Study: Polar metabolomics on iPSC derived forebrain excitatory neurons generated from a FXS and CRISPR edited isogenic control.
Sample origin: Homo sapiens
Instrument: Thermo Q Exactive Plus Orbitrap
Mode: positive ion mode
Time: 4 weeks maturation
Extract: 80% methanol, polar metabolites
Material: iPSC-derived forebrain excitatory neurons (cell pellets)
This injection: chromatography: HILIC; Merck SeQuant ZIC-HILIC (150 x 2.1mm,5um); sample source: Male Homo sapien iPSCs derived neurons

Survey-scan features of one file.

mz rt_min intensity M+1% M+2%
207.101 6.26 1.8e5 - -
228.086 6.26 1.3e5 - -
199.086 6.26 8.7e4 - -
194.103 6.26 8.2e4 - -
137.984 6.26 6.6e4 - -
119.049 6.26 4.9e4 - -
203.121 6.26 4.4e4 - -
84.056 6.26 4.3e4 - -
96.958 6.26 4.3e4 - -
169.142 6.26 4.3e4 - -
171.092 6.26 3.9e4 - -
484.057 6.26 3.3e4 - -
166.134 6.26 3.2e4 - -
118.082 6.29 1.1e5 - -
172.169 6.29 4.6e4 - -
192.102 6.29 4.5e4 - -
353.207 6.29 4.4e4 - -
109.101 6.29 4.1e4 - -
175.144 6.29 3.6e4 - -
166.064 6.29 3.1e4 - -
131.126 6.29 3.0e4 - -
150.027 6.29 2.5e4 - -
107.061 6.31 4.6e5 6 -
282.119 6.31 3.2e5 17 -
405.199 6.31 1.0e5 - -
141.051 6.31 7.2e4 - -
139.098 6.31 6.9e4 - -
177.113 6.31 5.4e4 - -
122.006 6.31 5.4e4 - -
178.097 6.31 4.9e4 - -
234.918 6.31 4.7e4 - -
194.129 6.31 3.9e4 - -
191.081 6.31 3.9e4 - -
142.134 6.31 3.7e4 - -
179.154 6.31 3.6e4 - -
226.107 6.31 3.6e4 - -
108.056 6.31 3.4e4 - -
275.091 6.31 3.2e4 - -
162.112 6.34 3.2e5 - -
150.077 6.34 1.4e5 - -
